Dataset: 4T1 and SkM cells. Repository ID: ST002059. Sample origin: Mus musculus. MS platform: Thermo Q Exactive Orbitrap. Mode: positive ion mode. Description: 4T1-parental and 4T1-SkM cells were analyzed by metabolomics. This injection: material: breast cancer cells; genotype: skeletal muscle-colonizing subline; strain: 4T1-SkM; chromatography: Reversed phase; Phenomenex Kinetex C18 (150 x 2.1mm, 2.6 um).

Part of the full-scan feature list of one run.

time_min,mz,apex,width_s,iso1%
4.46,103.956,3.4e4,2,-
4.46,155.070,3.1e4,3,-
4.46,156.102,2.7e4,2,-
4.47,90.507,2.0e5,7,-
4.47,160.973,1.0e5,26,-
4.47,83.517,3.5e4,17,-
4.47,306.892,3.2e4,2,-
4.47,142.123,3.2e4,3,-
4.47,147.990,2.6e4,2,-
4.47,173.996,2.6e4,3,-
4.47,161.970,9.7e4,31,-
4.47,118.942,7.2e4,28,-
4.47,105.016,4.0e4,6,-
4.47,154.486,3.2e4,3,-
4.48,160.969,6.7e4,28,-
4.48,170.488,3.4e4,4,-
4.48,199.133,3.0e4,8,-
4.49,104.523,3.4e4,1,-
4.49,78.999,3.1e4,6,-
4.49,97.065,2.5e4,3,-
4.49,405.009,3.7e4,19,-
4.49,97.028,3.3e4,5,-
4.49,112.509,3.0e4,2,-
4.49,112.076,2.6e4,2,-
4.50,97.040,2.6e4,5,-
4.51,145.929,3.0e4,5,-
4.51,133.105,2.9e4,10,-
4.51,172.133,2.6e4,2,-
4.51,90.008,1.1e5,1,-
4.51,157.028,3.2e4,4,-
4.51,193.999,3.1e4,9,-
4.51,229.906,3.0e4,2,-
4.51,108.015,2.9e4,3,-
4.51,183.102,2.6e4,2,-
4.52,198.977,3.3e4,2,-
4.52,103.956,3.2e4,3,-
4.52,191.956,2.6e4,4,-
4.52,115.968,2.6e4,2,-
4.52,153.127,2.6e4,2,-
4.53,90.977,2.8e4,5,-
4.53,69.994,2.5e4,3,-
4.53,90.008,1.0e5,2,-
4.53,151.937,1.0e5,30,-
4.53,107.950,4.9e4,24,-
4.54,126.990,6.8e4,10,-
4.54,172.996,4.2e4,10,-
4.54,181.996,3.5e4,5,-
4.54,239.935,3.3e4,5,-
4.54,145.990,3.1e4,6,-
4.54,318.907,2.7e4,3,-
4.54,248.900,3.2e4,5,-
4.54,227.011,3.0e4,4,-
4.54,170.488,3.0e4,4,-
4.54,133.101,2.9e4,5,-
4.54,584.087,2.2e4,3,-
4.55,299.148,2.6e4,2,-
4.55,121.101,2.2e4,2,-
4.56,100.033,2.1e5,22,-
4.57,90.948,1.5e5,29,-
4.57,112.520,7.3e4,5,-
4.57,90.008,8.4e4,6,-
4.57,196.039,2.8e4,10,-
4.57,143.975,2.4e4,3,-
4.58,87.092,6.2e4,12,-
4.58,289.927,3.8e4,9,-
4.58,163.940,3.5e4,10,-
4.58,227.164,2.2e4,2,-
4.58,149.060,2.6e4,11,-
4.59,108.958,1.1e5,25,-
4.59,103.087,3.7e4,6,-
4.59,137.964,2.5e4,3,-
4.59,121.966,5.5e4,29,-
4.59,187.133,3.2e4,5,-
4.59,115.968,2.3e4,2,-
4.59,93.070,2.2e4,3,-
4.61,226.975,2.3e4,3,-
4.62,584.088,3.0e4,5,-
4.62,249.939,2.7e4,3,-
4.62,157.994,2.3e4,5,-
4.62,194.139,1.9e4,2,-
4.63,119.082,3.2e4,8,-
4.63,198.978,2.8e4,17,-
4.64,227.164,2.6e4,2,-
4.64,112.519,4.2e4,1,-
4.64,168.010,2.2e4,3,-
4.65,103.956,2.2e4,9,-
4.65,143.975,2.4e4,16,-
4.67,141.979,3.9e4,7,-
4.67,83.536,3.1e4,5,-
4.67,121.101,2.6e4,3,-
4.67,214.089,2.4e4,3,-
4.67,135.117,2.3e4,20,-
4.67,150.027,1.9e4,4,-
4.67,126.989,6.3e4,4,-
4.68,75.100,2.7e4,11,-
4.68,166.943,2.6e4,6,-
4.68,127.087,2.5e4,5,-
4.68,173.978,2.3e4,4,-
4.68,118.032,2.1e4,5,-
4.68,260.924,2.4e4,3,-
